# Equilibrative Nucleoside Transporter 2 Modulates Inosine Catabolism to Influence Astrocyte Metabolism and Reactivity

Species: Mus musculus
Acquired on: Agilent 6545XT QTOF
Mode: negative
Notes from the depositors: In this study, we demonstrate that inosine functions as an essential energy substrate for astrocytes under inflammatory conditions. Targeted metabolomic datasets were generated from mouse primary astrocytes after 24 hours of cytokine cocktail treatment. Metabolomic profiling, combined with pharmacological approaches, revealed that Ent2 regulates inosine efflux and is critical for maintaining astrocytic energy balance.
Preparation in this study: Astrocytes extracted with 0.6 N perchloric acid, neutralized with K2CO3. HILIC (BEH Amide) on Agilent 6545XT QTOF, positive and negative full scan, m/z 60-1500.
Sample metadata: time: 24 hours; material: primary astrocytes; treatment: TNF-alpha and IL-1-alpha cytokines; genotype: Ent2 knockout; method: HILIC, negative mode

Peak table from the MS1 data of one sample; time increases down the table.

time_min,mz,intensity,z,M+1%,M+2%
10.94,467.0,2.4e2,-,-,-
10.94,301.0,3.1e2,-,-,-
10.97,463.4,3.7e2,-,-,-
10.97,255.2,3.5e2,-,-,-
10.97,508.1,2.8e2,-,-,-
10.97,434.1,2.6e2,-,-,-
10.99,260.1,3.6e2,-,-,-
10.99,237.6,3.0e2,-,-,-
11.03,83.0,2.5e2,-,-,-
11.05,85.0,3.9e2,-,-,-
11.05,255.2,3.3e2,-,-,-
11.09,478.4,2.9e2,-,-,-
11.09,469.4,3.3e2,-,-,-
11.14,517.1,3.2e2,-,-,-
11.18,434.1,3.3e2,-,-,-
11.21,179.0,3.6e2,-,-,-
11.21,404.1,2.9e2,-,-,-
11.22,373.1,2.8e2,-,-,-
11.23,255.2,2.9e2,-,-,-
11.24,467.1,3.3e2,-,-,-
11.24,466.9,3.3e2,-,-,-
11.31,717.1,3.1e2,-,-,-
11.33,451.6,2.6e2,-,-,-
11.34,281.1,3.5e2,-,-,-
11.35,462.6,3.1e2,-,-,-
11.36,434.1,3.7e2,-,-,-
11.36,467.3,3.0e2,-,-,-
11.36,282.7,3.0e2,-,-,-
11.37,360.9,3.6e2,-,-,-
11.37,337.9,3.5e2,-,-,-
11.37,233.0,3.4e2,-,-,-
11.38,237.6,3.7e2,-,-,-
11.39,467.1,3.4e2,-,-,-
11.39,335.9,3.8e2,-,-,-
11.39,544.4,3.2e2,-,-,-
11.39,247.1,3.0e2,-,-,-
11.41,434.1,3.7e2,-,-,-
11.43,163.1,3.5e2,-,-,-
11.43,544.8,3.2e2,-,-,-
11.44,404.1,3.1e2,-,-,-
11.44,419.1,2.9e2,-,-,-
11.45,425.6,3.2e2,-,-,-
11.46,634.1,3.4e2,-,-,-
11.46,462.7,3.0e2,-,-,-
11.47,80.9,2.9e2,-,-,-
11.49,456.1,2.8e2,-,-,-
11.50,466.9,3.7e2,-,-,-
11.51,256.1,2.7e2,-,-,-
11.53,237.6,3.7e2,-,-,-
11.54,373.1,3.9e2,-,-,-
11.54,617.4,3.0e2,-,-,-
11.55,490.1,3.8e2,-,-,-
11.59,329.1,2.8e2,-,-,-
11.61,391.1,2.9e2,-,-,-
11.64,404.1,3.3e2,-,-,-
11.65,462.6,3.3e2,-,-,-
11.67,79.0,3.8e2,-,-,-
11.67,525.6,3.8e2,-,-,-
11.69,634.1,2.8e2,-,-,-
11.69,483.1,3.7e2,-,-,-
11.69,233.0,2.9e2,-,-,-
11.70,281.0,2.7e2,-,-,-
11.72,80.9,2.6e2,-,-,-
11.74,391.1,3.7e2,-,-,-
11.74,462.6,3.3e2,-,-,-
11.78,456.0,3.7e2,-,-,-
11.79,79.0,3.6e2,-,-,-
11.79,155.9,2.4e2,-,-,-
11.79,717.1,2.5e2,-,-,-
11.80,404.1,3.5e2,-,-,-
11.82,419.1,3.2e2,-,-,-
11.83,623.1,3.1e2,-,-,-
11.85,80.9,3.1e2,-,-,-
11.86,622.8,3.1e2,-,-,-
11.88,434.1,3.0e2,-,-,-
11.88,483.1,2.7e2,-,-,-
11.89,469.4,3.9e2,-,-,-
11.93,281.5,2.6e2,-,-,-
11.98,467.1,3.9e2,-,-,-
12.01,80.9,2.4e2,-,-,-
12.02,372.1,3.3e2,-,-,-
12.02,462.6,2.8e2,-,-,-
12.03,544.4,3.0e2,-,-,-
12.03,623.1,2.9e2,-,-,-
12.04,78.9,2.7e2,-,-,-
12.09,469.4,2.8e2,-,-,-
12.10,80.9,3.5e2,-,-,-
12.13,462.6,2.8e2,-,-,-
12.13,467.3,3.4e2,-,-,-
12.15,303.5,2.7e2,-,-,-
12.18,372.1,2.3e2,-,-,-
12.20,489.4,2.8e2,-,-,-
12.22,467.0,3.6e2,-,-,-
12.25,478.4,3.2e2,-,-,-
12.26,468.7,2.8e2,-,-,-
12.27,484.4,3.5e2,-,-,-
12.28,120.0,3.1e2,-,-,-
12.47,231.0,3.0e2,-,-,-
12.49,208.0,2.7e2,-,-,-
12.54,508.1,3.2e2,-,-,-
12.61,477.4,3.9e2,-,-,-
12.61,478.4,3.6e2,-,-,-
12.62,69.0,2.6e2,-,-,-
12.64,281.0,2.9e2,-,-,-
12.66,131.0,3.1e2,-,-,-
12.73,508.1,3.9e2,-,-,-
12.73,136.9,3.0e2,-,-,-
12.74,231.0,3.4e2,-,-,-
12.76,80.9,3.0e2,-,-,-
12.80,484.1,3.2e2,-,-,-
12.83,463.1,3.5e2,-,-,-
12.85,131.0,2.9e2,-,-,-
12.93,69.0,3.4e2,-,-,-
12.93,416.1,2.7e2,-,-,-
13.10,69.0,3.4e2,-,-,-
13.12,131.0,3.0e2,-,-,-
13.22,478.1,3.2e2,-,-,-
13.23,131.0,2.9e2,-,-,-
13.33,416.1,3.0e2,-,-,-
13.34,281.0,2.7e2,-,-,-
13.39,283.3,2.4e2,-,-,-
13.42,69.0,3.3e2,-,-,-
13.50,189.0,2.9e2,-,-,-
13.64,283.3,3.1e2,-,-,-
13.71,69.0,3.9e2,-,-,-
13.79,281.0,3.2e2,-,-,-
13.87,131.0,3.6e2,-,-,-
13.91,83.0,2.7e2,-,-,-
13.94,157.0,2.8e2,-,-,-
13.98,231.0,3.1e2,-,-,-
14.07,69.0,3.8e2,-,-,-
14.11,121.0,2.3e2,-,-,-
14.12,157.0,3.4e2,-,-,-
14.12,131.0,3.7e2,-,-,-
14.15,283.3,2.6e2,-,-,-
14.17,231.0,3.5e2,-,-,-
14.19,157.0,3.8e2,-,-,-
14.19,197.0,2.9e2,-,-,-
14.26,69.0,3.4e2,-,-,-
14.26,147.0,2.6e2,-,-,-
14.35,231.0,2.6e2,-,-,-
14.52,197.0,3.3e2,-,-,-
14.56,231.0,2.6e2,-,-,-
14.61,131.0,3.7e2,-,-,-
14.74,121.0,2.7e2,-,-,-
14.76,231.0,2.8e2,-,-,-
14.84,83.0,3.0e2,-,-,-
14.92,157.0,3.7e2,-,-,-
15.04,113.0,2.9e2,-,-,-
15.14,231.0,2.6e2,-,-,-
15.16,69.0,3.0e2,-,-,-
15.18,131.0,3.0e2,-,-,-
15.29,197.0,3.9e2,-,-,-
15.42,283.3,2.7e2,-,-,-
15.44,157.0,3.8e2,-,-,-
15.54,121.0,3.7e2,-,-,-
15.58,69.0,3.4e2,-,-,-
15.58,83.0,3.4e2,-,-,-
15.59,87.0,2.9e2,-,-,-
15.69,131.0,3.2e2,-,-,-
15.70,197.0,2.8e2,-,-,-
15.80,197.0,3.3e2,-,-,-
